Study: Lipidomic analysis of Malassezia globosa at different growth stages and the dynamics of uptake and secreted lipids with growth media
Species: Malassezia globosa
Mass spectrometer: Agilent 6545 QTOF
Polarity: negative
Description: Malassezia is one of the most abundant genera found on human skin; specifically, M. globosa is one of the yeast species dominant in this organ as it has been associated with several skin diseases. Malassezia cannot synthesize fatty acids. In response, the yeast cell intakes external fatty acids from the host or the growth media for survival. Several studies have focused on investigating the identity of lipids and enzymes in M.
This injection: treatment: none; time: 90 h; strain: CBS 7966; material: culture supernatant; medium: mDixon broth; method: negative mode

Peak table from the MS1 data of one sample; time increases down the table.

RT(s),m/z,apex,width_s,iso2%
1235,219.049,2.2e3,11,-
1235,457.300,1.7e3,7,-
1235,730.623,1.2e3,3,-
1235,657.396,1.1e3,3,-
1235,290.055,1.0e3,5,-
1236,233.009,2.3e3,10,-
1236,166.042,9.6e2,2,-
1236,275.057,1.1e3,7,-
1236,783.565,1.1e3,10,-
1236,415.324,9.2e2,2,-
1237,132.013,1.6e3,2,-
1237,429.268,1.2e3,6,-
1237,446.319,1.1e3,3,-
1237,415.318,1.2e3,2,-
1238,145.049,1.3e3,5,-
1238,128.002,9.6e2,3,-
1239,157.010,1.4e3,3,-
1241,161.005,9.2e2,4,-
1242,232.013,1.6e3,2,-
1242,144.052,9.1e2,3,-
1242,190.018,1.4e3,5,-
1243,340.204,1.2e3,14,-
1243,1175.785,9.8e2,3,-
1244,142.925,9.5e2,11,-
1245,113.003,1.6e3,6,-
1246,543.318,1.0e3,19,-
1246,156.013,1.4e3,2,-
1246,172.830,9.2e2,4,-
1248,335.013,1.1e3,2,-
1248,284.269,1.1e3,3,-
1248,462.314,9.9e2,9,-
1249,104.997,1.8e3,9,-
1250,490.319,1.1e3,8,-
1250,118.996,1.3e3,16,-
1251,116.026,9.5e2,7,-
1251,191.016,1.9e3,2,-
1251,129.021,1.3e3,2,-
1252,461.331,1.3e3,11,-
1252,444.354,9.4e2,13,-
1253,415.319,1.4e3,24,-
1253,501.307,1.0e3,8,-
1254,155.018,9.2e2,1,-
1255,216.016,1.0e3,5,-
1255,458.317,1.1e3,6,-
1256,235.023,1.1e3,12,-
1256,218.052,9.0e2,8,-
1257,234.026,9.9e2,10,-
1257,517.321,1.4e3,23,-
1257,248.972,1.2e3,4,-
1257,566.381,9.3e2,6,-
1259,147.009,1.6e3,5,-
1261,513.329,1.1e3,27,-
1261,132.013,1.1e3,10,-
1261,218.928,1.3e3,11,-
1261,415.306,1.0e3,4,-
1261,297.154,1.0e3,19,-
1262,429.284,9.7e2,6,-
1262,202.019,1.3e3,9,-
1263,219.030,9.5e2,3,-
1263,326.188,1.5e3,9,-
1263,218.031,1.0e3,9,-
1263,207.010,1.0e3,24,-
1264,118.996,1.2e3,18,-
1264,104.001,9.7e2,15,-
1264,487.350,1.9e3,2,-
1264,769.620,1.1e3,25,-
1265,143.901,2.1e3,8,-
1266,204.018,1.6e3,8,-
1266,309.174,1.1e3,2,-
1266,157.013,1.7e3,13,-
1266,501.307,1.2e3,6,-
1267,503.320,1.0e3,2,-
1267,399.314,1.0e3,3,-
1268,165.041,2.4e3,8,-
1268,825.630,1.2e3,24,-
1269,163.003,1.4e3,2,-
1269,113.003,1.4e3,3,-
1269,559.312,1.1e3,4,-
1269,474.315,1.2e3,4,-
1270,313.079,2.0e3,5,-
1270,1453.337,1.8e3,5,-
1270,224.029,1.1e3,3,-
1270,1567.332,1.5e3,5,-
1270,146.012,1.3e3,7,-
1270,371.068,1.1e3,6,-
1271,982.989,1.4e3,2,-
1271,297.048,1.8e3,7,-
1272,516.324,2.4e3,32,-
1272,205.015,1.9e3,5,-
1272,824.631,9.2e2,12,-
1272,1454.338,2.3e3,6,-
1272,142.925,1.2e3,3,-
1272,490.318,9.8e2,12,-
1273,162.007,1.3e3,6,-
1273,982.994,1.3e3,7,-
1273,502.325,1.0e3,2,-
1273,206.014,1.1e3,13,-
1273,559.328,9.6e2,26,-
1273,186.957,9.8e2,10,-
1274,490.313,1.0e3,5,-
1275,102.005,1.3e3,3,-
1275,128.002,9.6e2,5,-
1275,531.318,1.9e3,33,-
1276,202.020,1.2e3,11,-
1276,462.314,1.2e3,5,-
1276,312.173,9.6e2,3,-
1277,104.997,2.0e3,6,-
1277,532.319,1.1e3,17,-
1277,490.320,9.6e2,3,-
1277,128.998,1.2e3,3,-
1280,453.290,1.2e3,6,-
1280,202.999,9.6e2,6,-
1280,260.008,9.8e2,11,-
1280,201.056,9.6e2,4,-
1281,416.326,1.8e3,6,-
1281,509.318,1.2e3,5,-
1281,428.272,1.2e3,3,-
1281,456.304,2.2e3,4,-
1281,232.013,2.0e3,11,-
1281,291.051,1.7e3,6,-
1281,415.319,1.5e3,25,-
1281,1455.336,1.4e3,4,-
1281,501.363,1.2e3,6,-
1281,783.564,9.4e2,11,-
1282,186.007,2.2e3,12,-
1282,458.316,1.9e3,5,-
1282,218.053,1.7e3,8,-
1282,371.068,1.5e3,2,-
1282,132.868,1.2e3,5,-
1282,261.004,1.2e3,8,-
1282,274.060,1.2e3,7,-
1282,461.331,1.1e3,7,-
1282,104.021,1.0e3,5,-
1282,813.602,1.0e3,10,-
1282,1453.337,1.0e3,4,-
1282,471.333,9.7e2,5,-
1282,233.009,2.3e3,12,-
1282,165.041,2.0e3,4,-
1282,105.017,1.8e3,5,-
1282,431.299,1.4e3,2,-
1282,413.309,1.3e3,6,-
1282,191.000,1.3e3,9,-
1283,474.316,1.6e3,11,-
1283,527.450,1.3e3,4,-
1283,275.057,1.3e3,7,-
1283,145.049,1.7e3,7,-
1283,461.324,1.4e3,4,-
1283,290.055,1.4e3,7,-
1283,313.079,1.7e3,4,-
1283,246.065,9.0e2,6,-
1284,115.002,1.6e3,6,-
1284,204.000,2.1e3,8,-
1284,247.062,1.1e3,12,-
1284,399.312,1.0e3,7,-
1285,248.961,1.1e3,12,-
1286,157.014,1.2e3,2,-
1286,134.894,1.4e3,5,-
1286,175.873,9.1e2,2,-
1288,313.080,9.3e2,10,-
1289,543.313,9.3e2,4,-
1289,309.175,9.1e2,11,-
1290,297.046,9.2e2,3,-
1290,219.029,1.1e3,2,-
1291,297.154,9.8e2,13,-
1291,235.022,9.9e2,4,-
1292,1175.779,1.4e3,100,-
1292,190.019,1.3e3,4,-
1293,461.329,1.1e3,1,-
1293,415.317,1.6e3,10,-
1293,128.002,1.1e3,9,-
1293,560.329,9.3e2,8,-
1296,218.031,1.2e3,2,-
1296,248.973,9.3e2,2,-
1297,501.309,9.5e2,5,-
1298,415.319,1.8e3,19,-
1298,490.315,1.1e3,20,-
1299,163.004,1.4e3,2,-
1300,500.309,1.2e3,3,-
1300,248.972,1.0e3,9,-
1300,444.354,9.2e2,13,-
1301,128.998,1.3e3,12,-
1301,756.628,1.2e3,30,-
1301,1835.423,1.1e3,2,81
1301,414.312,1.0e3,3,-
1302,313.079,2.1e3,6,-
1303,531.318,1.9e3,30,-
1303,297.153,1.2e3,2,-
1304,115.002,9.3e2,4,-
1305,415.313,1.1e3,2,-
1305,337.206,1.9e3,7,-
1306,102.005,1.5e3,10,-
1306,501.306,1.2e3,8,-
1306,155.017,9.5e2,2,-
1307,157.015,1.3e3,5,-
1307,162.007,1.2e3,12,-
1307,1531.354,2.3e3,6,34
1308,144.052,1.1e3,14,-
1308,461.330,1.0e3,14,-
1308,371.066,1.2e3,8,-
1308,116.928,1.7e3,4,-
